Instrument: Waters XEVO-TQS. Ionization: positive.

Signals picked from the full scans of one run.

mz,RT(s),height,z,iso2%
628.443,25,9.3e6,-,-
496.582,28,7.6e6,-,-
754.474,32,8.7e6,-,-
583.893,35,9.5e6,-,-
584.789,35,9.1e6,-,-
599.063,35,8.5e6,-,-
555.216,35,8.0e6,-,-
496.262,38,9.5e6,-,-
606.168,41,9.4e6,-,-
798.127,44,1.1e7,-,-
539.918,47,9.2e6,-,-
628.763,51,9.7e6,-,-
474.050,54,9.7e6,-,-
628.635,54,9.6e6,-,-
570.195,57,9.0e6,-,-
584.917,57,8.8e6,-,-
561.873,57,8.7e6,-,-
487.941,60,1.1e7,-,-
326.626,60,9.2e6,-,-
496.134,60,8.8e6,-,-
598.871,60,8.3e6,-,-
488.261,60,8.3e6,-,-
430.265,60,8.0e6,-,-
496.262,63,1.3e7,-,-
798.511,63,9.6e6,-,-
473.986,63,9.2e6,-,-
239.754,63,8.3e6,-,-
606.616,66,1.1e7,-,-
430.201,66,1.0e7,-,-
474.562,66,8.5e6,-,-
528.012,66,8.2e6,-,-
606.488,70,1.0e7,-,-
628.571,70,1.0e7,-,-
473.922,70,8.8e6,-,-
539.790,70,8.6e6,-,-
598.935,70,8.1e6,-,-
518.474,73,1.0e7,-,-
460.415,73,1.0e7,-,-
606.104,76,9.2e6,-,-
496.582,82,8.4e6,-,-
797.871,82,8.2e6,-,-
628.699,85,9.3e6,-,-
511.177,85,8.0e6,-,-
570.515,89,8.4e6,-,-
598.999,89,8.2e6,-,-
628.187,92,1.0e7,-,-
460.543,92,9.7e6,-,-
584.853,92,9.6e6,-,-
570.323,92,9.6e6,-,-
666.656,92,9.5e6,-,-
797.935,92,8.4e6,-,-
599.063,92,8.3e6,-,-
798.447,95,9.3e6,-,-
534.669,95,9.0e6,-,-
555.280,95,8.9e6,-,-
555.152,95,7.9e6,-,-
555.024,98,9.4e6,-,-
606.552,98,9.2e6,-,-
584.725,101,9.6e6,-,-
540.750,101,8.7e6,-,-
496.134,101,8.1e6,-,-
488.005,101,8.1e6,-,-
754.538,101,8.1e6,-,-
518.410,104,1.0e7,-,-
540.686,108,9.9e6,-,-
562.001,108,8.7e6,-,-
711.142,111,1.0e7,-,-
562.578,111,9.7e6,-,-
628.123,111,9.5e6,-,-
643.037,111,7.8e6,-,-
496.390,114,1.1e7,-,-
606.168,114,1.0e7,-,-
605.976,114,8.9e6,-,-
711.270,114,8.7e6,-,-
584.789,117,1.0e7,-,-
528.076,117,9.4e6,-,-
628.827,117,8.9e6,-,-
430.201,117,8.7e6,-,-
490.565,120,1.0e7,-,-
555.088,120,8.9e6,-,-
518.538,123,9.5e6,-,-
518.474,123,9.0e6,-,-
598.871,123,8.6e6,-,-
797.871,130,7.7e6,-,-
628.315,133,1.1e7,-,-
518.154,133,9.2e6,-,-
554.832,133,7.9e6,-,-
430.393,133,7.8e6,-,-
496.518,136,8.2e6,-,-
606.552,136,8.1e6,-,-
570.131,136,7.3e6,-,-
584.981,139,9.5e6,-,-
599.127,139,8.2e6,-,-
562.642,142,1.0e7,-,-
334.820,142,9.7e6,-,-
539.982,142,8.6e6,-,-
473.986,146,8.8e6,-,-
628.571,146,8.5e6,-,-
606.168,146,8.5e6,-,-
598.999,146,7.6e6,-,-
528.396,149,1.0e7,-,-
540.750,149,9.2e6,-,-
752.362,149,8.9e6,-,-
496.390,149,8.6e6,-,-
599.319,149,7.3e6,-,-
555.152,152,8.0e6,-,-
528.140,155,8.4e6,-,-
562.513,161,9.9e6,-,-
487.941,161,7.7e6,-,-
540.878,161,7.4e6,-,-
496.070,161,7.2e6,-,-
555.088,165,8.4e6,-,-
798.639,165,8.1e6,-,-
326.626,165,7.7e6,-,-
540.750,171,8.2e6,-,-
555.024,171,7.5e6,-,-
687.011,171,7.2e6,-,-
460.223,174,8.5e6,-,-
542.414,174,6.6e6,-,-
181.047,177,8.4e6,-,-
622.746,177,7.8e6,-,-
528.588,177,6.7e6,-,-
388.592,180,1.0e7,-,-
540.686,180,8.3e6,-,-
180.791,180,7.2e6,-,-
540.814,184,9.7e6,-,-
445.693,184,8.0e6,-,-
516.682,184,8.0e6,-,-
555.216,184,7.2e6,-,-
628.571,184,7.2e6,-,-
562.065,187,1.0e7,-,-
518.282,187,1.0e7,-,-
511.113,187,7.6e6,-,-
534.669,190,8.3e6,-,-
181.111,193,9.4e6,-,-
140.265,193,9.3e6,-,-
181.175,193,8.8e6,-,-
496.390,193,8.5e6,-,-
496.134,193,7.3e6,-,-
180.983,196,9.2e6,-,-
496.326,199,1.1e7,-,-
180.919,199,8.1e6,-,-
711.334,199,7.8e6,-,-
139.753,202,1.1e7,-,-
139.689,202,1.1e7,-,-
139.625,202,9.1e6,-,-
628.123,202,8.0e6,-,-
516.618,202,7.8e6,-,-
540.046,206,1.0e7,-,-
709.477,206,8.5e6,-,-
181.239,206,8.1e6,-,-
555.088,206,7.7e6,-,-
459.967,209,9.3e6,-,-
583.957,209,9.1e6,-,-
334.820,209,7.6e6,-,-
570.387,209,7.5e6,-,-
387.824,209,7.2e6,-,-
460.352,209,7.1e6,-,-
460.608,209,6.7e6,-,-
325.985,212,8.1e6,-,-
528.332,212,7.5e6,-,-
401.715,212,6.7e6,-,-
240.586,218,7.5e6,-,-
460.159,218,7.2e6,-,-
528.396,221,7.6e6,-,-
628.571,225,8.7e6,-,-
474.114,228,8.0e6,-,-
606.424,231,1.0e7,-,-
540.878,234,8.1e6,-,-
460.095,234,7.4e6,-,-
460.287,237,8.1e6,-,-
474.562,237,7.9e6,-,-
534.733,237,7.7e6,-,-
622.810,237,7.5e6,-,-
460.223,237,6.8e6,-,-
608.088,237,6.5e6,-,-
446.525,240,8.4e6,-,-
528.268,244,7.9e6,-,-
628.187,244,7.9e6,-,-
518.026,244,7.4e6,-,-
564.242,244,7.1e6,-,-
561.809,244,6.9e6,-,-
474.050,247,8.7e6,-,-
666.784,247,8.2e6,-,-
561.873,250,7.7e6,-,-
621.594,250,6.7e6,-,-
622.875,250,6.6e6,-,-
496.134,253,6.5e6,-,-
606.232,256,8.5e6,-,-
518.154,256,8.3e6,-,-
583.893,256,7.1e6,-,-
711.398,256,6.8e6,-,-
578.644,259,1.2e7,-,-
711.334,259,8.0e6,-,-
528.460,259,7.7e6,-,-
578.964,259,6.8e6,-,-
402.611,263,8.9e6,-,-
628.123,266,7.5e6,-,-
388.592,269,7.9e6,-,-
606.616,272,7.8e6,-,-
